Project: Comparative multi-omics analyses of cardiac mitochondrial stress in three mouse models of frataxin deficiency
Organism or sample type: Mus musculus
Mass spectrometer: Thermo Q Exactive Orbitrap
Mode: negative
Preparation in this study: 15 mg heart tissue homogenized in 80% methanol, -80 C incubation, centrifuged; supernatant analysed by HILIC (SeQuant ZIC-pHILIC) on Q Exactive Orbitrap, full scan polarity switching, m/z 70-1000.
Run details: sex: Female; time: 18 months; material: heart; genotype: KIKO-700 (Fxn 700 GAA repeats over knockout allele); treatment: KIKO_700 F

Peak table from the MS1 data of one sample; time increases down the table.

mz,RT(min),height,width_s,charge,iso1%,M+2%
168.033,9.54,1.8e4,10,-,-,-
236.992,9.56,1.5e4,25,-,-,-
135.056,9.56,1.2e4,10,-,-,-
356.965,9.58,2.2e4,42,-,-,-
246.981,9.58,2.0e4,40,-,-,-
186.041,9.58,1.2e4,14,-,-,-
266.006,9.58,1.2e4,5,-,-,-
152.996,9.60,1.1e5,18,-,-,-
177.032,9.60,2.4e4,126,-,-,-
115.022,9.60,1.3e4,23,-,-,-
167.021,9.60,1.3e4,29,-,-,-
173.118,9.60,1.2e4,18,-,-,-
185.057,9.60,1.2e4,13,-,-,-
164.039,9.63,5.4e4,12,-,-,-
181.009,9.63,2.6e4,25,-,-,-
277.047,9.63,2.3e4,9,-,-,-
109.001,9.63,2.1e4,39,-,-,-
177.034,9.63,1.8e4,62,-,-,-
178.973,9.63,1.5e4,26,-,-,-
149.945,9.63,1.3e4,36,-,-,-
166.062,9.63,1.3e4,10,-,-,-
439.584,9.63,1.2e4,19,-,-,-
204.000,9.65,2.4e4,36,-,-,-
146.082,9.65,1.7e4,14,-,-,-
286.003,9.65,1.4e4,13,-,-,-
99.006,9.67,9.8e4,56,-,-,-
152.072,9.67,1.4e4,12,-,-,-
116.928,9.69,7.5e4,50,-,-,-
134.895,9.69,7.2e4,30,-,-,-
114.936,9.69,6.8e4,75,-,-,-
357.079,9.69,4.2e4,16,-,-,-
391.571,9.69,3.6e4,16,2,39,-
235.953,9.69,3.5e4,18,-,-,-
806.131,9.69,3.3e4,10,1,43,-
305.023,9.69,3.1e4,48,-,-,-
136.891,9.69,2.8e4,29,-,-,-
302.073,9.69,2.6e4,17,-,-,-
196.074,9.71,7.0e4,12,-,-,-
330.060,9.71,2.9e4,21,-,-,-
275.054,9.71,2.6e4,16,-,-,-
153.067,9.71,1.4e4,32,-,-,-
256.236,9.73,2.1e4,96,-,-,-
294.069,9.76,4.8e4,8,-,-,-
228.051,9.76,2.0e4,12,-,-,-
136.991,9.76,1.4e4,17,-,-,-
120.035,9.76,1.4e4,9,-,-,-
291.027,9.78,2.8e4,32,-,-,-
125.900,9.78,1.6e4,15,-,-,-
135.031,9.80,7.2e4,11,-,-,-
274.177,9.80,6.5e4,12,-,-,-
152.044,9.80,5.3e4,20,-,-,-
190.018,9.80,4.0e4,10,-,-,-
319.091,9.80,1.9e4,5,-,-,-
111.045,9.80,1.7e4,9,-,-,-
454.240,9.80,1.7e4,5,-,-,-
187.097,9.82,9.1e4,16,-,-,-
348.087,9.82,7.3e4,10,-,-,-
436.165,9.82,6.1e4,7,-,-,-
308.116,9.82,3.1e4,12,-,-,-
211.084,9.82,3.0e4,10,-,-,-
540.216,9.82,2.6e4,10,-,-,-
341.150,9.82,2.1e4,16,-,-,-
144.992,9.82,1.5e4,26,-,-,-
119.031,9.82,1.4e4,32,-,-,-
211.039,9.84,8.2e4,12,-,-,-
192.051,9.84,6.0e4,12,-,-,-
292.072,9.84,5.3e4,15,-,-,-
545.253,9.84,4.0e4,12,-,-,-
310.115,9.84,3.8e4,10,-,-,-
245.043,9.84,2.4e4,7,-,-,-
807.390,9.84,2.3e4,19,-,-,-
119.025,9.84,1.7e4,41,-,-,-
277.144,9.84,1.3e4,16,-,-,-
149.045,9.86,1.0e5,14,-,-,-
88.037,9.86,8.0e4,7,-,-,-
88.062,9.86,3.7e4,7,-,-,-
180.041,9.86,2.7e4,109,-,-,-
83.014,9.86,1.5e4,17,-,-,-
284.110,9.86,1.4e4,13,-,-,-
430.147,9.88,6.5e4,24,-,-,-
234.062,9.88,3.6e4,32,-,-,-
171.139,9.88,3.4e4,45,-,-,-
302.101,9.88,2.6e4,11,-,-,-
148.015,9.88,2.6e4,116,-,-,-
203.104,9.88,2.3e4,9,-,-,-
121.041,9.88,2.2e4,97,-,-,-
212.052,9.88,2.2e4,18,-,-,-
285.076,9.88,2.1e4,7,-,-,-
103.004,9.90,8.4e4,48,-,-,-
130.055,9.90,6.7e4,11,-,-,-
359.100,9.90,5.7e4,28,-,-,-
649.304,9.90,5.5e4,13,-,-,-
141.980,9.90,3.4e4,13,-,-,-
410.563,9.90,2.8e4,17,-,-,-
692.286,9.90,2.1e4,12,-,-,-
518.234,9.90,1.7e4,9,-,-,-
197.057,9.90,1.7e4,16,-,-,-
125.044,9.90,1.5e4,5,-,-,-
97.029,9.90,1.3e4,8,-,-,-
206.030,9.92,7.9e4,23,-,-,-
124.999,9.92,6.7e4,84,-,-,-
162.041,9.92,3.3e4,33,-,-,-
917.479,9.92,3.3e4,13,-,-,-
253.036,9.92,2.4e4,11,-,-,-
111.028,9.92,1.8e4,83,-,-,-
241.217,9.92,1.6e4,37,-,-,-
166.018,9.94,8.3e4,44,-,-,-
284.117,9.94,7.0e4,26,-,-,-
97.028,9.94,4.3e4,13,-,-,-
343.122,9.94,3.7e4,26,-,-,-
116.934,9.94,3.0e4,59,-,-,-
196.025,9.94,2.2e4,16,-,-,-
128.018,9.94,2.0e4,38,-,-,-
213.015,9.94,1.8e4,10,-,-,-
116.043,9.94,1.4e4,32,-,-,-
159.066,9.96,9.0e4,49,-,-,-
228.064,9.96,8.4e4,15,-,-,-
300.039,9.96,7.1e4,37,-,-,-
88.019,9.96,6.8e4,10,-,-,-
112.047,9.96,4.8e4,8,-,-,-
190.072,9.96,4.4e4,11,-,-,-
265.104,9.96,4.0e4,12,-,-,-
299.087,9.96,2.5e4,24,-,-,-
161.056,9.96,2.4e4,8,-,-,-
135.056,9.96,2.1e4,23,-,-,-
139.023,9.96,2.0e4,111,-,-,-
168.005,9.96,2.0e4,80,-,-,-
191.035,9.96,1.9e4,58,-,-,-
143.054,9.96,1.8e4,50,-,-,-
154.999,9.96,1.2e4,7,-,-,-
226.039,9.98,1.3e5,29,-,-,-
288.051,9.98,1.2e5,26,-,-,-
297.108,9.98,1.1e5,22,-,-,-
189.088,9.98,8.3e4,13,-,-,-
916.477,9.98,7.6e4,19,-,-,-
272.074,9.98,6.8e4,27,-,-,-
414.170,9.98,5.6e4,23,-,-,-
299.105,9.98,4.2e4,17,-,-,-
559.247,9.98,3.8e4,12,-,-,-
143.046,9.98,3.6e4,29,-,-,-
189.040,9.98,3.2e4,17,-,-,-
238.050,9.98,2.8e4,11,-,-,-
122.072,9.98,2.7e4,16,-,-,-
139.040,9.98,2.4e4,94,-,-,-
166.993,9.98,1.5e4,8,-,-,-
154.037,9.98,1.4e4,12,-,-,-
209.030,10.00,1.1e5,32,-,-,-
254.034,10.00,1.1e5,21,-,-,-
262.128,10.00,4.1e4,15,-,-,-
200.023,10.00,2.9e4,15,-,-,-
144.038,10.00,2.4e4,51,-,-,-
132.038,10.00,1.9e4,98,-,-,-
157.033,10.00,1.7e4,8,-,-,-
89.037,10.02,1.1e5,19,-,-,-
311.129,10.02,4.5e4,23,-,-,-
96.020,10.02,3.2e4,27,-,-,-
290.088,10.02,3.1e4,12,-,-,-
141.056,10.02,2.9e4,119,-,-,-
125.046,10.02,2.9e4,13,-,-,-
311.109,10.02,2.8e4,11,-,-,-
228.039,10.02,1.7e4,16,-,-,-
130.022,10.04,1.2e5,10,-,-,-
88.018,10.04,9.4e4,10,-,-,-
112.047,10.04,9.2e4,22,-,-,-
359.150,10.04,7.8e4,15,-,-,-
268.104,10.04,5.3e4,17,-,-,-
690.316,10.04,5.3e4,23,-,-,-
283.068,10.04,5.1e4,13,-,-,-
88.045,10.04,5.0e4,18,-,-,-
118.046,10.04,4.4e4,11,-,-,-
121.039,10.04,2.4e4,26,-,-,-
213.068,10.04,2.4e4,32,-,-,-
216.087,10.04,2.0e4,27,-,-,-
102.028,10.06,3.0e4,115,-,-,-
172.025,10.06,2.6e4,22,-,-,-
130.080,10.06,1.6e4,11,-,-,-
145.062,10.08,1.4e5,15,-,-,-
150.042,10.08,2.4e4,18,-,-,-
181.025,10.08,2.2e4,26,-,-,-
113.989,10.08,1.9e4,119,-,-,-
107.025,10.08,1.8e4,10,-,-,-
195.041,10.08,1.8e4,11,-,-,-
204.030,10.08,1.6e4,68,-,-,-
72.009,10.10,1.3e5,13,-,-,-
176.056,10.10,8.9e4,13,-,-,-
132.030,10.10,7.1e4,36,-,-,-
88.063,10.10,6.7e4,8,-,-,-
123.902,10.10,6.1e4,65,-,-,-
130.102,10.10,5.9e4,6,-,-,-
249.120,10.10,5.8e4,12,-,-,-
209.066,10.10,4.8e4,18,-,-,-
112.057,10.10,4.3e4,28,-,-,-
88.046,10.10,4.2e4,12,-,-,-
149.024,10.10,4.1e4,135,-,-,-
179.045,10.10,4.0e4,137,-,-,-
112.058,10.10,3.0e4,17,-,-,-
158.057,10.10,1.7e4,18,-,-,-
174.041,10.12,1.1e5,21,-,-,-
169.007,10.12,5.8e4,19,-,-,-
98.007,10.12,5.8e4,12,-,-,-
119.048,10.12,4.0e4,13,-,-,-
159.041,10.12,2.9e4,17,-,-,-
241.092,10.12,2.8e4,11,-,-,-
292.067,10.12,2.8e4,10,-,-,-
232.082,10.12,2.3e4,16,-,-,-
156.001,10.12,2.0e4,69,-,-,-
71.014,10.14,7.9e4,43,-,-,-
366.108,10.14,7.6e4,10,-,-,-
310.078,10.14,5.1e4,19,-,-,-
676.321,10.14,4.5e4,12,-,-,-
381.132,10.14,3.2e4,11,-,-,-
308.116,10.14,2.8e4,16,-,-,-
821.385,10.14,2.6e4,11,-,-,-
490.220,10.14,2.5e4,16,-,-,-
136.051,10.14,2.4e4,23,-,-,-
202.083,10.14,2.2e4,10,-,-,-
114.002,10.14,2.1e4,21,-,-,-
416.201,10.14,2.0e4,9,-,-,-
123.028,10.14,2.0e4,122,-,-,-
109.007,10.14,1.9e4,12,-,-,-
194.046,10.14,1.7e4,12,-,-,-
239.077,10.16,1.3e5,43,-,-,-
155.059,10.16,9.4e4,15,-,-,-
309.131,10.16,7.7e4,12,-,-,-
161.009,10.16,5.9e4,22,-,-,-
108.020,10.16,4.9e4,26,-,-,-
142.998,10.16,4.8e4,26,-,-,-
306.100,10.16,4.7e4,11,-,-,-
128.046,10.16,4.6e4,21,-,-,-
180.059,10.16,4.3e4,39,-,-,-
169.062,10.16,3.0e4,134,-,-,-
341.149,10.16,2.9e4,7,-,-,-
161.045,10.18,1.2e5,41,-,-,-
154.055,10.18,5.9e4,15,-,-,-
125.047,10.18,4.5e4,25,-,-,-
217.057,10.18,3.0e4,13,-,-,-
164.994,10.18,3.0e4,26,-,-,-
140.072,10.18,2.4e4,43,-,-,-
154.011,10.18,2.2e4,12,-,-,-
264.058,10.18,1.9e4,10,-,-,-
97.004,10.18,1.9e4,16,-,-,-
179.020,10.18,1.8e4,10,-,-,-
188.021,10.20,1.4e5,12,-,-,-
260.114,10.20,1.1e5,11,-,-,-
112.055,10.20,9.1e4,27,-,-,-
271.102,10.20,5.6e4,11,-,-,-
215.039,10.20,5.0e4,12,-,-,-
154.067,10.20,3.8e4,13,-,-,-
112.022,10.20,3.7e4,17,-,-,-
291.167,10.20,2.3e4,7,-,-,-
154.018,10.20,2.2e4,10,-,-,-
89.002,10.20,2.0e4,28,-,-,-
341.072,10.20,1.9e4,6,-,-,-
197.056,10.20,1.3e4,9,-,-,-
307.113,10.22,1.4e5,9,-,-,-
122.976,10.22,1.2e5,58,-,-,-
170.043,10.22,7.1e4,13,-,-,-
167.013,10.22,6.2e4,13,-,-,-
237.124,10.22,5.8e4,32,-,-,-
112.020,10.22,4.9e4,22,-,-,-
192.023,10.22,4.5e4,51,-,-,-
140.986,10.22,4.3e4,24,-,-,-
398.094,10.22,4.0e4,6,-,-,-
206.067,10.22,3.7e4,13,-,-,-
191.067,10.22,3.4e4,10,-,-,-
331.113,10.22,3.3e4,7,-,-,-
100.961,10.22,3.2e4,15,-,-,-
94.980,10.22,3.0e4,21,-,-,-
87.045,10.22,2.5e4,20,-,-,-
162.077,10.22,2.5e4,48,-,-,-
146.013,10.22,2.4e4,21,-,-,-
119.030,10.22,2.0e4,12,-,-,-
109.008,10.22,2.0e4,7,-,-,-
203.029,10.22,1.8e4,12,-,-,-
226.996,10.24,1.2e5,11,-,-,-
239.040,10.24,7.8e4,9,-,-,-
254.015,10.24,7.6e4,10,-,-,-
160.061,10.24,5.0e4,12,-,-,-
212.021,10.24,4.7e4,6,-,-,-
151.017,10.24,3.7e4,6,-,-,-
160.025,10.24,3.5e4,22,-,-,-
246.029,10.24,3.5e4,12,-,-,-
230.052,10.24,3.4e4,13,-,-,-
149.989,10.24,2.4e4,7,-,-,-
294.069,10.24,2.4e4,5,-,-,-
236.005,10.24,2.2e4,11,-,-,-
149.010,10.24,1.9e4,23,-,-,-
172.098,10.24,1.8e4,22,-,-,-
128.040,10.24,1.7e4,6,-,-,-
365.116,10.24,1.6e4,5,-,-,-
157.025,10.24,1.4e4,9,-,-,-
288.076,10.26,9.1e4,6,-,-,-
146.966,10.26,7.6e4,6,-,-,-
261.064,10.26,6.8e4,6,-,-,-
99.006,10.26,5.7e4,12,-,-,-
327.046,10.26,5.6e4,6,-,-,-
174.992,10.26,5.2e4,12,-,-,-
116.928,10.26,5.2e4,13,-,-,-
236.065,10.26,4.4e4,9,-,-,-
228.993,10.26,4.2e4,11,-,-,-
200.053,10.26,2.4e4,7,-,-,-
192.958,10.26,2.1e4,10,-,-,-
121.004,10.26,1.6e4,13,-,-,-
166.054,10.26,1.5e4,9,-,-,-
294.083,10.28,7.2e4,22,-,-,-
190.014,10.28,6.3e4,11,-,-,-
301.058,10.28,5.8e4,4,-,-,-
170.997,10.28,5.7e4,11,-,-,-
161.057,10.28,4.0e4,9,-,-,-
192.990,10.28,2.2e4,9,-,-,-
226.012,10.28,2.0e4,10,-,-,-
208.985,10.31,1.1e5,6,-,-,-
115.003,10.31,8.9e4,31,-,-,-
181.966,10.31,7.1e4,5,-,-,-
392.039,10.31,6.5e4,5,-,-,-
182.032,10.31,6.0e4,9,-,-,-
150.001,10.31,4.2e4,13,-,-,-
315.093,10.31,3.2e4,9,-,-,-
133.040,10.31,1.9e4,11,-,-,-
89.028,10.31,1.9e4,10,-,-,-
137.967,10.31,1.8e4,16,-,-,-
220.996,10.31,1.7e4,11,-,-,-
153.056,10.31,1.6e4,9,-,-,-
156.998,10.31,1.5e4,5,-,-,-
183.041,10.31,1.5e4,6,-,-,-
211.036,10.31,1.2e4,6,-,-,-
304.070,10.33,9.8e4,6,-,-,-
279.076,10.33,7.1e4,6,-,-,-
370.057,10.33,6.7e4,7,-,-,-
335.050,10.33,6.1e4,6,-,-,-
127.999,10.33,5.2e4,31,-,-,-
294.993,10.33,2.4e4,12,-,-,-
256.236,10.33,2.0e4,16,-,-,-
286.978,10.33,1.8e4,8,-,-,-
202.108,10.33,1.7e4,7,-,-,-
280.103,10.33,1.7e4,7,-,-,-
335.095,10.33,1.7e4,5,-,-,-
168.041,10.33,1.6e4,27,-,-,-
521.033,10.35,1.0e5,29,-,-,-
112.041,10.35,9.4e4,11,-,-,-
303.058,10.35,8.2e4,6,-,-,-
323.079,10.35,8.2e4,6,-,-,-
646.048,10.35,5.7e4,7,-,-,-
411.983,10.35,4.4e4,6,-,-,-
112.083,10.35,3.4e4,32,-,-,-
163.999,10.35,2.4e4,9,-,-,-
168.018,10.35,2.2e4,6,-,-,-
230.016,10.35,2.1e4,5,-,-,-
205.071,10.35,2.0e4,10,-,-,-
279.053,10.37,1.0e5,7,-,-,-
896.075,10.37,4.0e4,5,-,-,-
152.046,10.37,3.8e4,47,-,-,-
278.056,10.37,3.6e4,5,-,-,-
260.044,10.37,3.5e4,5,-,-,-
394.102,10.37,3.3e4,17,-,-,-
89.007,10.37,3.0e4,111,-,-,-
160.040,10.37,2.0e4,7,-,-,-
168.066,10.37,1.9e4,12,-,-,-
221.025,10.39,7.8e4,71,-,-,-
346.990,10.39,5.7e4,10,-,-,-
115.015,10.39,4.4e4,131,-,-,-
391.021,10.39,4.1e4,147,-,-,-
106.981,10.41,1.2e5,5,-,-,-
124.196,10.41,8.0e4,7,-,-,-
266.019,10.41,5.5e4,15,-,-,-
150.019,10.43,6.4e4,116,-,-,-
937.102,10.45,1.1e5,16,2,155,-
184.061,10.45,4.9e4,53,-,-,-
141.019,10.47,5.6e4,35,-,-,-
178.014,10.47,5.6e4,14,-,-,-
753.073,10.47,3.2e4,14,-,-,-
124.343,10.48,9.1e4,15,-,-,-
999.609,10.48,8.7e4,8,-,-,-
97.125,10.48,2.6e4,14,-,-,-
253.013,10.50,1.2e5,11,-,-,-
404.057,10.50,9.8e4,11,-,-,-
812.088,10.50,9.2e4,8,1,62,-
503.043,10.50,9.0e4,6,-,-,-
938.598,10.50,8.4e4,19,-,-,-
875.593,10.50,7.9e4,14,-,-,-
813.583,10.50,2.4e4,9,-,-,-
93.972,10.52,9.1e4,5,-,-,-
166.051,10.52,6.4e4,29,-,-,-
628.059,10.52,5.9e4,8,-,-,-
111.947,10.52,3.1e4,13,-,-,-
939.100,10.52,2.5e4,8,-,-,-
123.673,10.54,1.2e5,9,-,-,-
376.032,10.54,3.6e4,14,-,-,-
83.234,10.54,3.4e4,12,-,-,-
128.007,10.56,1.3e5,14,-,-,-
81.953,10.56,8.1e4,7,-,-,-
291.131,10.58,1.4e5,12,-,-,-
415.102,10.58,7.8e4,12,-,-,-
123.673,10.58,7.0e4,9,-,-,-
101.072,10.58,6.2e4,5,-,-,-
292.058,10.60,1.0e5,14,-,-,-
812.585,10.60,8.9e4,20,-,-,-
507.089,10.60,7.6e4,13,-,-,-
179.035,10.60,6.5e4,418,-,-,-
101.036,10.60,4.6e4,8,-,-,-
